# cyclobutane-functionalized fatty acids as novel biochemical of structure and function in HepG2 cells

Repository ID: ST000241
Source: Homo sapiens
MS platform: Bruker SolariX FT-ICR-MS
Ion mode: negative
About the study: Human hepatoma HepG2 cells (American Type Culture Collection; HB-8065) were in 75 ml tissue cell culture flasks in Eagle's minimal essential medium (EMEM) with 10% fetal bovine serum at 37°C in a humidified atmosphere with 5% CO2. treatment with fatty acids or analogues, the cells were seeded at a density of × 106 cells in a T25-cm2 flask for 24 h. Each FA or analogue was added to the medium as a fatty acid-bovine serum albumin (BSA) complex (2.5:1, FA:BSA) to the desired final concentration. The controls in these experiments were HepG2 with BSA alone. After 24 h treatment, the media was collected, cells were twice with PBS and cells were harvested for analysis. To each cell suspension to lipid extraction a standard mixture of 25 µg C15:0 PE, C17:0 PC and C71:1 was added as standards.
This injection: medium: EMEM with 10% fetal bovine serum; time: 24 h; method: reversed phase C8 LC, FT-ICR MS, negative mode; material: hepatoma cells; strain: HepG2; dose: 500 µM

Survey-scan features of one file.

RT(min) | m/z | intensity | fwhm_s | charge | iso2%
46.40 | 804.543 | 8.5e4 | 13 | - | -
46.41 | 1451.924 | 1.4e5 | 8 | - | -
46.55 | 819.529 | 7.0e4 | 12 | - | -
46.59 | 807.574 | 9.4e4 | 8 | - | -
46.65 | 804.557 | 1.1e5 | 22 | - | -
46.65 | 981.098 | 1.0e5 | 16 | - | -
46.68 | 748.551 | 1.1e5 | 16 | - | -
46.71 | 778.531 | 1.2e5 | 45 | - | -
46.73 | 793.515 | 8.0e4 | 8 | - | -
46.83 | 832.584 | 1.1e5 | 12 | - | -
46.83 | 749.563 | 1.0e5 | 13 | - | -
46.86 | 855.572 | 1.0e5 | 12 | - | -
46.95 | 804.558 | 1.1e5 | 6 | - | -
46.97 | 793.514 | 1.1e5 | 7 | - | -
47.01 | 830.560 | 9.5e4 | 10 | - | -
47.07 | 981.097 | 1.3e5 | 37 | - | -
47.07 | 857.652 | 1.1e5 | 12 | - | -
47.07 | 459.196 | 1.0e5 | 31 | - | -
47.07 | 832.585 | 7.0e4 | 6 | - | -
47.10 | 870.523 | 1.0e5 | 9 | - | -
47.12 | 1427.916 | 1.4e5 | 21 | - | -
47.12 | 807.574 | 1.1e5 | 32 | - | -
47.21 | 669.086 | 7.4e4 | 5 | - | -
47.25 | 1401.905 | 1.3e5 | 28 | - | -
47.28 | 857.653 | 8.6e4 | 9 | - | -
47.39 | 223.036 | 6.2e4 | 12 | - | -
47.40 | 751.514 | 1.4e5 | 83 | - | -
47.47 | 793.515 | 1.1e5 | 9 | - | -
47.58 | 778.530 | 1.4e5 | 12 | - | -
47.67 | 650.552 | 6.8e4 | 5 | - | -
47.73 | 870.524 | 9.2e4 | 13 | - | -
47.74 | 804.544 | 1.2e5 | 5 | - | -
47.76 | 669.058 | 6.9e4 | 5 | - | -
47.77 | 819.528 | 8.4e4 | 10 | - | -
47.80 | 793.514 | 8.2e4 | 12 | - | -
47.82 | 855.571 | 1.0e5 | 14 | - | -
47.86 | 459.196 | 9.2e4 | 17 | - | -
47.91 | 807.575 | 1.1e5 | 27 | - | -
47.95 | 669.058 | 8.9e4 | 7 | - | -
47.98 | 845.513 | 8.6e4 | 9 | - | -
